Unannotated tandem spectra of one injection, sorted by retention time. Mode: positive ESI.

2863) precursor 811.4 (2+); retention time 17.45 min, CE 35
308.2 [4]
657.5 [2]
665.8 [13]
666.5 [13]
671.2 [4]
680.0 [71]
681.0 [12]
722.6 [18]
723.4 [3]
727.6 [6]
728.4 [2]
736.6 [100]
737.4 [17]
788.1 [15]
788.9 [4]
792.7 [2]
793.5 [8]
994.4 [4]
995.5 [2]
1065.4 [8]
1066.4 [5]
1136.5 [3]
1164.4 [19]
1165.5 [14]
1166.5 [4]
1221.5 [8]
1222.5 [9]

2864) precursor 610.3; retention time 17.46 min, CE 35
174.2 [4]
195.1 [19]
196.2 [2]
224.2 [4]
236.2 [10]
348.2 [2]
365.2 [15]
366.3 [5]
368.2 [10]
369.3 [3]
380.0 [2]
397.2 [100]
398.2 [24]
434.2 [3]
436.1 [12]
437.2 [3]
448.2 [100]
449.2 [23]
577.2 [22]
578.2 [7]
591.2 [2]
592.3 [5]

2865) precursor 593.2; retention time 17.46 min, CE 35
188.2 [70]
195.2 [5]
205.2 [84]
287.2 [6]
342.3 [3]
349.3 [23]
362.3 [4]
381.2 [100]
389.0 [4]
395.3 [20]
430.7 [7]
439.6 [15]
446.0 [5]
459.1 [5]
465.2 [3]
473.3 [6]
507.0 [31]
516.9 [3]
524.2 [6]
538.5 [6]
563.0 [5]
568.7 [6]
572.5 [6]
574.1 [14]
575.1 [5]
577.1 [6]
578.4 [5]
583.5 [4]

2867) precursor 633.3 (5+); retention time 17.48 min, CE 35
574.7 [7]
593.9 [21]
596.0 [8]
597.3 [43]
603.2 [11]
607.1 [16]
610.7 [8]
614.6 [12]
617.5 [10]
618.6 [9]
619.5 [14]
621.0 [15]
713.5 [27]
717.9 [100]
720.1 [7]
720.8 [8]
721.6 [7]
730.7 [11]
737.6 [6]
739.0 [9]
741.2 [7]
742.2 [21]
745.8 [21]
746.5 [86]
747.3 [9]
763.0 [17]
765.4 [7]
770.1 [6]

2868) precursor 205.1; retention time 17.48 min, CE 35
188.1 [100]

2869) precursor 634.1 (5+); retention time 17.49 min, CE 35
574.6 [6]
584.5 [6]
594.0 [21]
596.1 [6]
597.2 [27]
598.0 [18]
599.9 [5]
603.6 [6]
607.1 [7]
610.6 [10]
617.7 [8]
619.5 [7]
620.8 [16]
621.4 [8]
713.6 [16]
718.1 [83]
721.2 [6]
726.1 [5]
730.4 [7]
734.1 [5]
735.0 [6]
741.3 [6]
742.3 [11]
745.3 [8]
746.0 [17]
746.7 [100]
749.2 [7]
763.3 [6]

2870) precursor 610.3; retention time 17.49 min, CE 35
174.2 [3]
192.2 [2]
195.1 [17]
224.2 [3]
236.3 [9]
336.2 [2]
348.3 [2]
365.2 [13]
366.3 [6]
368.2 [11]
397.2 [93]
398.2 [21]
413.3 [2]
434.2 [3]
436.1 [14]
437.2 [3]
448.1 [100]
449.2 [21]
577.2 [22]
578.3 [8]
591.3 [2]
592.3 [3]

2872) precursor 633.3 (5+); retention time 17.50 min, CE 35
592.9 [5]
594.0 [22]
596.2 [8]
597.5 [49]
599.5 [7]
600.2 [6]
603.5 [6]
607.1 [12]
610.6 [12]
611.4 [6]
612.7 [5]
614.5 [5]
615.8 [7]
617.6 [10]
619.6 [6]
621.0 [12]
713.6 [18]
717.9 [75]
720.8 [7]
734.7 [5]
737.7 [8]
739.1 [6]
741.7 [17]
745.2 [13]
746.5 [100]
758.9 [7]
763.0 [12]
770.0 [8]

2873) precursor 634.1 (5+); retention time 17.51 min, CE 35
584.5 [5]
591.7 [6]
593.0 [7]
594.0 [19]
596.9 [11]
597.6 [51]
603.8 [8]
606.9 [9]
607.7 [6]
610.8 [18]
612.4 [6]
617.5 [7]
619.6 [8]
620.8 [13]
621.4 [7]
713.4 [16]
718.0 [63]
720.7 [8]
724.6 [5]
730.9 [5]
734.3 [6]
739.0 [10]
742.1 [16]
745.7 [13]
746.7 [100]
763.0 [7]
766.4 [5]
769.6 [5]

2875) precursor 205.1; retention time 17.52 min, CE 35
188.1 [100]

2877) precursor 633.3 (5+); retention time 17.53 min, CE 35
574.5 [5]
593.5 [8]
594.2 [7]
596.4 [13]
597.5 [36]
603.4 [7]
607.0 [7]
610.7 [10]
614.6 [8]
615.8 [7]
617.2 [6]
620.7 [5]
621.3 [8]
709.6 [6]
713.2 [13]
717.3 [11]
718.0 [74]
720.7 [8]
730.8 [6]
741.8 [6]
742.4 [7]
744.9 [7]
745.8 [11]
746.7 [100]
748.1 [8]
749.6 [6]
763.4 [9]
769.7 [6]

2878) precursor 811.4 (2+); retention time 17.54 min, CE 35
308.2 [5]
421.3 [4]
456.2 [4]
666.1 [32]
666.9 [7]
671.6 [6]
679.8 [58]
680.5 [58]
681.4 [3]
722.6 [27]
723.5 [6]
727.3 [4]
728.0 [9]
736.3 [77]
737.0 [100]
788.0 [27]
788.9 [4]
792.7 [4]
793.5 [11]
994.5 [7]
1065.4 [16]
1066.5 [9]
1164.4 [31]
1165.5 [20]
1166.5 [10]
1221.4 [15]
1222.5 [14]
1223.7 [4]

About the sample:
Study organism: Spinacia oleracea
MS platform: LTQ-FT (Thermo Fisher Scientific)
Sample: cultivar: Kanaji; tissue: leaf; treatment: normal film
